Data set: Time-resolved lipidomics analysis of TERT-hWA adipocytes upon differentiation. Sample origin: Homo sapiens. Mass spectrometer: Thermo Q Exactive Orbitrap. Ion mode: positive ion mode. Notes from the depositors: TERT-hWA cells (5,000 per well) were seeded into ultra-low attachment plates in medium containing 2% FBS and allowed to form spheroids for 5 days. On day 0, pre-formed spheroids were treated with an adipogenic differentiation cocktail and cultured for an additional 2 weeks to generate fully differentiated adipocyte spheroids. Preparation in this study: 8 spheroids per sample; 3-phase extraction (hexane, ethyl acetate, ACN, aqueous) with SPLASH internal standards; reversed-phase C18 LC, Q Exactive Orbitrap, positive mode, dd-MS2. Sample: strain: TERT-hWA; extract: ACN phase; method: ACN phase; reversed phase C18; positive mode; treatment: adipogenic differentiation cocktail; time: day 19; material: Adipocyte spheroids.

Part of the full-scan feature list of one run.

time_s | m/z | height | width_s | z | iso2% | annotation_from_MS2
1182 | 799.6800 | 7.0e5 | 19 | 1 | 15 |
1182 | 815.6541 | 2.2e5 | 19 | 1 | - |
1184 | 760.8235 | 2.2e5 | 890 | - | - |
1198 | 566.8898 | 6.5e5 | 906 | - | - |
1200 | 692.8360 | 2.7e5 | 893 | - | - |
1208 | 624.8485 | 3.4e5 | 906 | - | - |
1208 | 702.8648 | 3.2e5 | 882 | - | - |
1214 | 556.8611 | 4.3e5 | 920 | - | - |
1227 | 498.9023 | 9.4e5 | 914 | - | - |
1235 | 900.8031 | 1.9e5 | 21 | 1 | 32 |
1238 | 848.7715 | 1.7e6 | 16 | 1 | 19 | TG 50:2, C53H98O6 [M+NH4]+
1238 | 853.7269 | 1.5e6 | 16 | 1 | 18 | C53H98O6 [M+Na]+
1238 | 869.7008 | 4.2e5 | 16 | 1 | 25 |
1240 | 430.9146 | 1.4e6 | 917 | - | - |
1246 | 874.7870 | 3.6e5 | 19 | 1 | - |
1246 | 879.7425 | 3.2e5 | 21 | 1 | - |
1248 | 822.7557 | 1.4e6 | 19 | 1 | 17 | TG 48:1, C51H96O6 [M+NH4]+
1248 | 827.7111 | 1.2e6 | 19 | 1 | 18 | C51H96O6 [M+Na]+
1248 | 843.6850 | 3.1e5 | 19 | 1 | 25 |
1259 | 796.7402 | 2.9e5 | 19 | 1 | - | TG 46:0, C49H94O6 [M+NH4]+
1259 | 801.6953 | 2.7e5 | 19 | 1 | - |
1285 | 317.1155 | 2.1e5 | 914 | - | - |
1288 | 902.8184 | 2.7e5 | 24 | 1 | 28 | TG 54:3, C57H104O6 [M+NH4]+
1291 | 907.7738 | 2.6e5 | 21 | 1 | 25 |
1299 | 876.8027 | 5.6e5 | 19 | 1 | 21 | TG 52:2, C55H102O6 [M+NH4]+
1299 | 881.7580 | 5.2e5 | 19 | 1 | 21 | C55H102O6 [M+Na]+
1309 | 855.7426 | 5.3e5 | 16 | 1 | 19 |
1312 | 850.7872 | 5.7e5 | 16 | 1 | 17 |
1325 | 829.7266 | 2.3e5 | 19 | 1 | - |
1328 | 824.7710 | 2.7e5 | 16 | 1 | - |
1498 | 478.8447 | 2.0e5 | 1254 | - | - |
1620 | 548.5049 | 3.9e6 | 488 | - | - | C35H66NO3+
1625 | 545.3403 | 3.6e5 | 631 | 1 | - |
1630 | 329.0055 | 2.7e6 | 849 | - | - |
1630 | 313.1930 | 5.5e5 | 873 | - | - |
1630 | 297.2427 | 3.0e5 | 972 | - | - |
1630 | 393.2898 | 2.0e5 | 302 | - | - |
1633 | 549.5083 | 1.5e6 | 467 | - | - |
1633 | 327.0785 | 1.3e6 | 799 | - | - |
1633 | 419.3163 | 5.8e5 | 671 | - | - | C26H43O4+
1638 | 492.4058 | 5.0e5 | 520 | - | - | C30H54NO4+
1638 | 330.0090 | 2.8e5 | 761 | - | - |
1641 | 391.2849 | 8.7e6 | 804 | - | - |
1641 | 378.2493 | 3.7e5 | 796 | - | - |
1641 | 550.5115 | 2.8e5 | 456 | - | - |
1644 | 369.1256 | 7.1e5 | 746 | - | - | C21H22O4P+
1644 | 259.1909 | 5.3e5 | 809 | - | - |
1646 | 371.3162 | 7.9e5 | 825 | - | - | C22H43O4+
1646 | 287.2221 | 4.7e5 | 597 | - | - |
1646 | 308.2800 | 3.5e5 | 1270 | - | - |
1649 | 279.1595 | 7.1e6 | 849 | 1 | - | C16H23O4+
1649 | 392.2882 | 2.3e6 | 788 | - | - |
1649 | 251.0472 | 4.3e5 | 785 | - | - |
1649 | 363.2533 | 2.1e5 | 560 | - | - |
1652 | 331.0026 | 8.7e5 | 870 | - | - |
1652 | 251.0006 | 2.2e5 | 639 | - | - |
1657 | 267.1724 | 3.9e5 | 1256 | - | - |
1660 | 331.2028 | 2.4e5 | 605 | - | - |
1665 | 294.1552 | 2.0e5 | 777 | - | - |
1667 | 313.1438 | 3.1e6 | 886 | - | - | C19H20O4 [M+H]+
1667 | 277.1287 | 5.6e5 | 919 | - | - | C12H21O7+
1667 | 361.2226 | 4.1e5 | 719 | - | - | Tributyl citrate, C18H32O7 [M+H]+
1667 | 264.2538 | 2.3e5 | 988 | - | - |
1670 | 251.1858 | 6.5e5 | 1200 | - | - | C12H27O5+
1670 | 328.0120 | 3.0e5 | 684 | - | - |
1673 | 399.2299 | 3.2e5 | 772 | - | - |
1673 | 289.2741 | 2.6e5 | 913 | - | - |
1678 | 314.1472 | 6.6e5 | 852 | - | - |
1678 | 255.1596 | 3.0e5 | 708 | - | - |
1678 | 272.1861 | 2.3e5 | 943 | - | - |
1689 | 255.2323 | 2.0e5 | 951 | - | - |
1691 | 284.9616 | 1.6e6 | 491 | - | - | C6H12Cl3O4P [M+H]+
1691 | 304.2487 | 7.5e5 | 690 | - | - |
1705 | 328.0819 | 2.6e5 | 690 | - | - |
1710 | 478.3902 | 2.9e5 | 626 | - | - |
1726 | 271.1462 | 4.4e5 | 724 | - | - |
1768 | 283.2636 | 4.5e5 | 1327 | - | - | C18H35O2+
1821 | 291.2534 | 2.3e5 | 959 | - | - |
1826 | 342.8692 | 2.1e5 | 985 | - | - |
1842 | 468.3905 | 3.5e5 | 1194 | - | - |
1842 | 318.1916 | 2.1e5 | 687 | - | - |
1853 | 267.1959 | 3.1e5 | 929 | 1 | - |
1861 | 556.4431 | 2.3e5 | 1066 | 1 | - |
1866 | 425.2155 | 2.0e5 | 1109 | - | - |
1877 | 267.1208 | 2.0e5 | 727 | - | - |
1885 | 410.8569 | 2.5e5 | 1214 | - | - |
1887 | 284.9106 | 3.3e5 | 1222 | - | - |
1893 | 526.4326 | 4.3e5 | 1362 | - | - | C27H60NO8+
1895 | 273.1851 | 3.5e5 | 743 | - | - |
1895 | 330.2197 | 2.7e5 | 1307 | - | - |
1901 | 614.4849 | 2.3e5 | 1154 | - | - |
1911 | 413.2670 | 4.4e6 | 1240 | 1 | 4 |
1911 | 327.0085 | 2.9e6 | 854 | - | - |
1911 | 286.9586 | 1.5e6 | 491 | - | - |
1911 | 553.4602 | 8.3e5 | 488 | 1 | 9 |
1911 | 383.2047 | 7.0e5 | 1248 | - | - |
1911 | 441.2984 | 3.5e5 | 1224 | 1 | - | C26H42NaO4+
1911 | 570.4589 | 3.3e5 | 1050 | - | - | C29H64NO9+
1914 | 301.1415 | 2.4e6 | 1069 | - | - |
1914 | 438.3798 | 6.1e5 | 1200 | - | - | C23H52NO6+
1914 | 288.9557 | 5.1e5 | 469 | - | - |
1914 | 393.2990 | 3.6e5 | 1280 | - | - |
1914 | 275.2586 | 2.7e5 | 969 | - | - |
1914 | 540.4481 | 2.4e5 | 969 | - | - |
1917 | 512.4168 | 2.9e5 | 1254 | - | - | C26H58NO8+
1917 | 336.1291 | 2.9e5 | 948 | - | - |
1925 | 309.2042 | 2.6e5 | 783 | - | - |
1930 | 482.4062 | 5.5e5 | 1262 | - | - | C25H56NO7+
1933 | 271.1157 | 2.2e5 | 764 | - | - |
1935 | 269.1364 | 2.2e5 | 897 | - | - |
1935 | 311.1470 | 2.0e5 | 924 | - | - |
1938 | 437.8759 | 2.0e5 | 996 | - | - |
1941 | 350.9876 | 2.3e5 | 777 | - | - |
1943 | 335.1258 | 1.2e6 | 1095 | - | - |
1943 | 302.1449 | 4.4e5 | 996 | - | - |
1943 | 354.2857 | 4.2e5 | 886 | - | - |
1943 | 348.9906 | 2.6e5 | 849 | - | - |
1951 | 340.9293 | 5.3e5 | 403 | 1 | - |
1951 | 272.9418 | 3.8e5 | 403 | - | - |
1951 | 311.9295 | 2.4e5 | 265 | - | - |
1954 | 420.8857 | 9.8e5 | 225 | - | - |
1954 | 352.8980 | 8.9e5 | 273 | - | - |
1954 | 488.8734 | 7.6e5 | 199 | - | - |
1954 | 556.8609 | 6.4e5 | 146 | - | - |
1954 | 408.9170 | 3.9e5 | 347 | - | - |
1954 | 476.9047 | 3.7e5 | 239 | 1 | - |
1954 | 447.9048 | 3.7e5 | 196 | - | - |
1954 | 379.9171 | 3.5e5 | 244 | - | - |
1954 | 326.3786 | 3.4e5 | 528 | - | - |
1954 | 422.8824 | 3.3e5 | 207 | - | - |
1954 | 515.8926 | 2.8e5 | 159 | - | - |
1954 | 354.8949 | 2.7e5 | 278 | - | - |
1954 | 544.8923 | 2.6e5 | 199 | 1 | - |
1954 | 490.8702 | 2.5e5 | 170 | - | - |
1954 | 583.8800 | 2.2e5 | 133 | - | - |
1954 | 558.8578 | 2.1e5 | 106 | - | - |
1954 | 269.2096 | 2.0e5 | 1028 | - | - |
1956 | 273.1677 | 6.9e5 | 273 | 1 | - |
1956 | 624.8484 | 5.3e5 | 120 | - | - |
1956 | 299.1106 | 5.0e5 | 1007 | 1 | - | C12H20NaO7+
1956 | 692.8359 | 4.6e5 | 48 | 1 | 33 |
1956 | 255.0591 | 4.2e5 | 1175 | - | - |
1956 | 760.8233 | 3.8e5 | 16 | - | - |
1956 | 765.8382 | 3.2e5 | 11 | - | - |
1956 | 896.7981 | 2.8e5 | 11 | - | - |
1956 | 731.8438 | 2.7e5 | 8 | - | - |
1956 | 828.8110 | 2.7e5 | 21 | - | - |
1956 | 799.8322 | 2.5e5 | 8 | - | - |
1956 | 833.8255 | 2.5e5 | 11 | 1 | - |
1956 | 901.8123 | 2.4e5 | 8 | - | - |
1956 | 697.8508 | 2.3e5 | 11 | - | - |
1956 | 663.8562 | 2.1e5 | 8 | - | - |
1956 | 612.8797 | 2.1e5 | 58 | - | - |
1956 | 867.8193 | 2.0e5 | 11 | - | - |
1959 | 362.9268 | 1.6e7 | 11 | 1 | 2 |
1959 | 430.9146 | 1.6e7 | 11 | 1 | 2 |
1959 | 498.9022 | 1.1e7 | 11 | 1 | 3 |
1959 | 566.8897 | 8.2e6 | 11 | 1 | 3 |
1959 | 294.9394 | 7.9e6 | 11 | 1 | 2 |
1959 | 634.8772 | 6.5e6 | 11 | 1 | 3 |
1959 | 702.8646 | 5.9e6 | 11 | 1 | 4 |
1959 | 770.8521 | 4.7e6 | 11 | 1 | - |
1959 | 838.8395 | 3.2e6 | 11 | 1 | 5 |
1959 | 906.8271 | 2.4e6 | 11 | 1 | - |
1959 | 974.8148 | 1.8e6 | 11 | 1 | - |
1959 | 1042.8025 | 1.3e6 | 11 | - | - |
1959 | 736.8584 | 1.2e6 | 11 | - | - |
1959 | 804.8458 | 1.2e6 | 11 | 1 | - |
1959 | 668.8710 | 9.6e5 | 11 | - | - |
1959 | 872.8333 | 9.3e5 | 11 | - | - |
1959 | 1110.7902 | 9.3e5 | 11 | - | - |
1959 | 940.8209 | 7.8e5 | 11 | - | - |
1959 | 446.8886 | 7.1e5 | 13 | - | - |
1959 | 1178.7781 | 6.7e5 | 11 | - | - |
1959 | 378.9009 | 6.6e5 | 13 | - | - |
1959 | 514.8763 | 4.6e5 | 13 | - | - |
1959 | 600.8837 | 4.4e5 | 11 | - | - |
1959 | 805.3476 | 4.2e5 | 11 | - | - |
1959 | 310.9133 | 3.9e5 | 13 | - | - |
1959 | 650.8511 | 3.4e5 | 13 | - | - |
1959 | 351.0999 | 3.3e5 | 21 | - | - |
1959 | 718.8389 | 2.6e5 | 13 | - | - |
1959 | 669.3726 | 2.5e5 | 11 | - | - |
1959 | 975.3165 | 2.4e5 | 8 | 2 | - |
1959 | 778.8391 | 2.1e5 | 11 | - | - |
1959 | 880.8202 | 2.1e5 | 11 | - | - |
1959 | 969.8000 | 2.0e5 | 11 | - | - |
1962 | 300.8958 | 6.6e5 | 11 | - | - |
1962 | 368.8833 | 6.4e5 | 11 | - | - |
1962 | 436.8712 | 5.4e5 | 11 | - | - |
1962 | 504.8592 | 4.3e5 | 27 | - | - |
1962 | 324.2174 | 4.0e5 | 16 | 1 | - |
1962 | 572.8469 | 3.4e5 | 24 | - | - |
1962 | 582.8637 | 3.1e5 | 16 | - | - |
1962 | 640.8343 | 2.8e5 | 22 | - | - |
1962 | 708.8213 | 2.5e5 | 22 | - | - |
1962 | 812.8330 | 2.3e5 | 11 | - | - |
1962 | 744.8456 | 2.1e5 | 11 | - | - |
1962 | 776.8082 | 2.1e5 | 22 | - | - |
1962 | 841.8171 | 1.9e5 | 11 | - | - |
1962 | 773.8297 | 1.9e5 | 13 | - | - |
1964 | 271.0334 | 2.1e5 | 30 | - | - |
